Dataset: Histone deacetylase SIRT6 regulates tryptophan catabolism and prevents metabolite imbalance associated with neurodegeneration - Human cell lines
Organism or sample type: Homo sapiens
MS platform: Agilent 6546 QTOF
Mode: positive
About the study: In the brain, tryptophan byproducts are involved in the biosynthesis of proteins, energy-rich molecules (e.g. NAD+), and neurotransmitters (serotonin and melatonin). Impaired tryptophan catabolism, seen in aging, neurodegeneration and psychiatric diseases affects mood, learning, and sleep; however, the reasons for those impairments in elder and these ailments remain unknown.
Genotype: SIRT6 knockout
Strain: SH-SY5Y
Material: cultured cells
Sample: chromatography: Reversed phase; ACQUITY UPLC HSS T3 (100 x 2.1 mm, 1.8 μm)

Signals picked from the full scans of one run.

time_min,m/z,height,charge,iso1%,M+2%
11.98,332.206,4.1e4,-,-,-
11.98,113.059,1.8e4,-,-,-
12.00,277.179,8.0e4,-,-,-
12.02,919.491,5.6e4,2,97,-
12.02,211.169,2.0e4,-,-,-
12.02,705.024,1.7e4,-,-,-
12.04,137.132,3.7e4,-,-,-
12.04,81.070,1.9e4,-,-,-
12.04,251.162,1.9e4,-,-,-
12.04,233.151,1.7e4,-,-,-
12.06,295.187,5.0e4,-,-,-
12.06,290.232,1.9e4,-,-,-
12.06,920.996,1.7e4,-,-,-
12.08,309.203,5.3e4,-,-,-
12.08,157.122,2.2e4,-,-,-
12.08,367.142,1.8e4,-,-,-
12.10,371.326,3.7e4,-,-,-
12.10,704.690,2.3e4,-,-,-
12.12,372.310,8.7e4,-,-,-
12.12,613.664,2.1e4,-,-,-
12.14,981.998,2.5e4,-,-,-
12.14,213.148,2.1e4,-,-,-
12.16,446.310,4.0e4,-,-,-
12.18,449.148,4.7e4,1,25,-
12.18,186.185,3.2e4,-,-,-
12.18,613.330,2.2e4,-,-,-
12.18,466.174,2.2e4,1,29,-
12.18,471.130,1.9e4,-,-,-
12.21,242.284,2.1e4,-,-,-
12.21,910.987,1.7e4,-,-,-
12.23,918.685,2.1e4,-,-,-
12.25,223.096,8.2e4,-,-,-
12.25,245.078,7.7e4,-,-,-
12.25,177.054,4.5e4,-,-,-
12.25,292.102,4.3e4,-,-,-
12.25,229.119,2.4e4,-,-,-
12.25,206.096,2.1e4,-,-,-
12.27,219.137,1.9e4,-,-,-
12.29,256.299,4.5e4,1,20,-
12.31,333.166,2.0e4,-,-,-
12.33,221.153,4.6e4,-,-,-
12.33,110.008,1.8e4,-,-,-
12.35,265.188,3.1e4,-,-,-
12.35,243.206,2.7e4,-,-,-
12.35,209.153,2.0e4,-,-,-
12.37,228.195,3.5e4,-,-,-
12.39,468.307,2.0e4,-,-,-
12.39,891.657,1.8e4,-,-,-
12.41,774.446,5.0e4,2,57,-
12.41,89.008,4.9e4,-,-,-
12.41,409.174,2.9e4,-,-,-
12.44,789.466,7.9e4,-,-,-
12.44,515.319,6.7e4,-,-,-
12.44,497.332,5.7e4,-,-,-
12.44,788.963,4.7e4,-,-,-
12.44,237.106,3.0e4,-,-,-
12.48,722.414,2.8e4,-,-,-
12.50,787.960,9.1e4,2,84,-
12.52,773.944,6.0e4,-,-,-
12.52,329.229,5.7e4,-,-,-
12.52,330.228,3.9e4,-,-,-
12.52,307.247,2.0e4,-,-,-
12.52,910.486,1.9e4,-,-,-
12.56,437.192,8.1e4,-,-,-
12.56,453.167,4.8e4,-,-,-
12.56,814.966,2.4e4,-,-,-
12.56,223.988,1.8e4,-,-,-
12.58,460.268,1.1e5,1,32,-
12.58,432.237,4.1e4,-,-,-
12.58,211.169,1.7e4,-,-,-
12.60,890.654,2.9e4,-,-,-
12.62,366.139,9.2e4,-,-,-
12.62,213.148,8.4e4,-,-,-
12.62,195.138,6.2e4,-,-,-
12.62,111.521,2.4e4,-,-,-
12.64,323.146,4.5e4,1,17,-
12.64,209.199,3.5e4,-,-,-
12.64,328.357,2.6e4,-,-,-
12.64,639.223,2.0e4,-,-,-
12.67,300.289,7.9e4,1,20,-
12.67,91.008,6.3e4,-,-,-
12.67,815.966,1.9e4,-,-,-
12.69,310.235,1.3e5,1,21,-
12.69,288.253,1.3e5,1,18,-
12.69,186.185,1.1e5,-,-,-
12.69,69.993,4.8e4,-,-,-
12.69,242.284,4.1e4,1,22,-
12.69,427.313,4.1e4,-,-,-
12.69,172.169,2.8e4,-,-,-
12.71,92.503,5.8e4,-,-,-
12.71,295.190,3.6e4,-,-,-
12.71,124.964,1.8e4,-,-,-
12.73,135.117,1.2e5,1,11,-
12.73,250.216,5.5e4,1,20,-
12.73,291.243,4.9e4,1,21,-
12.73,227.212,4.5e4,-,-,-
12.73,151.148,3.0e4,-,-,-
12.73,121.101,2.9e4,-,-,-
12.73,244.227,2.8e4,-,-,-
12.73,83.085,2.8e4,-,-,-
12.73,125.096,2.6e4,-,-,-
12.73,109.101,2.4e4,-,-,-
12.73,272.258,2.4e4,-,-,-
12.73,95.085,2.0e4,-,-,-
12.73,815.919,2.0e4,-,-,-
12.73,149.132,1.9e4,-,-,-
12.73,249.182,1.8e4,-,-,-
12.75,280.248,5.9e4,-,-,-
12.75,213.148,5.8e4,-,-,-
12.75,308.279,4.6e4,-,-,-
12.75,263.221,3.4e4,-,-,-
12.75,297.110,2.7e4,-,-,-
12.75,815.467,2.4e4,1,43,-
12.75,225.148,2.4e4,-,-,-
12.75,174.956,1.7e4,-,-,-
12.75,93.503,1.7e4,-,-,-
12.77,329.229,8.9e4,1,24,-
12.77,494.323,6.1e4,-,-,-
12.77,241.177,5.8e4,-,-,-
12.77,324.274,5.0e4,-,-,-
12.77,200.200,4.7e4,-,-,-
12.77,92.006,3.4e4,-,-,-
12.77,352.305,2.4e4,-,-,-
12.77,307.247,2.1e4,-,-,-
12.81,112.018,9.0e4,-,-,-
12.83,925.003,2.3e4,2,64,-
12.83,480.393,2.0e4,-,-,-
12.83,257.115,1.9e4,-,-,-
12.83,722.915,1.9e4,2,66,-
12.85,402.357,6.2e4,-,-,-
12.85,183.080,1.9e4,-,-,-
12.85,548.474,1.9e4,-,-,-
12.87,328.357,3.5e4,1,22,-
12.87,70.991,2.3e4,-,-,-
12.89,186.981,7.2e4,-,-,-
12.89,298.237,1.8e4,-,-,-
12.89,816.421,1.7e4,2,91,-
12.94,337.234,1.1e5,1,23,-
12.94,360.310,7.3e4,1,24,-
12.94,197.153,4.8e4,-,-,-
12.94,198.185,3.4e4,-,-,-
12.94,244.227,2.0e4,-,-,-
12.94,353.208,1.8e4,-,-,-
12.94,326.341,1.7e4,-,-,-
12.98,400.280,5.1e4,-,-,-
12.98,422.262,3.0e4,-,-,-
12.98,143.959,2.8e4,-,-,-
13.00,381.260,2.0e4,-,-,-
13.02,227.164,6.7e4,-,-,-
13.02,214.216,1.8e4,-,-,-
13.04,270.315,5.5e4,1,23,-
13.04,360.216,2.5e4,-,-,-
13.04,337.140,2.3e4,-,-,-
13.04,539.209,2.3e4,-,-,-
13.04,924.501,2.1e4,-,-,-
13.04,166.098,1.9e4,-,-,-
13.08,249.182,4.4e4,-,-,-
13.08,272.258,3.4e4,-,-,-
13.08,227.200,2.4e4,-,-,-
13.10,521.455,1.8e4,-,-,-
13.15,332.279,3.5e4,-,-,-
13.15,315.252,3.3e4,-,-,-
13.15,360.310,2.5e4,-,-,-
13.15,353.208,2.2e4,-,-,-
13.15,454.313,2.1e4,-,-,-
13.21,170.096,7.4e4,1,18,-
13.21,337.104,2.5e4,-,-,-
13.23,326.377,1.1e5,1,28,-
13.25,387.271,2.1e4,-,-,-
13.27,118.094,3.2e4,-,-,-
13.31,399.357,2.7e4,-,-,-
13.33,167.070,5.4e4,-,-,-
13.33,421.339,2.0e4,1,33,-
13.35,209.153,7.7e4,-,-,-
13.35,282.206,2.0e4,-,-,-
13.35,158.154,1.9e4,-,-,-
13.38,508.425,6.9e4,1,32,11
13.40,547.471,4.6e4,-,-,-
13.40,236.029,3.2e4,-,-,-
13.44,299.182,1.3e5,1,16,-
13.44,294.227,6.8e4,-,-,-
13.44,322.258,4.0e4,1,21,-
13.44,277.200,1.8e4,-,-,-
13.48,79.990,2.6e4,-,-,-
13.50,807.499,3.3e4,-,-,-
13.52,437.311,7.2e4,-,-,-
13.52,414.237,6.1e4,-,-,-
13.52,430.388,2.7e4,-,-,-
13.52,338.341,1.9e4,-,-,-
13.56,200.200,1.4e5,1,13,-
13.56,387.271,2.2e4,-,-,-
13.58,377.135,4.5e4,-,-,-
13.58,400.211,4.0e4,1,27,-
13.58,394.348,3.7e4,-,-,-
13.58,343.245,2.0e4,-,-,-
13.63,225.148,3.7e4,-,-,-
13.65,221.153,2.3e4,-,-,-
13.67,197.153,7.5e4,1,15,-
13.67,262.180,7.1e4,-,-,-
13.67,546.487,2.1e4,-,-,-
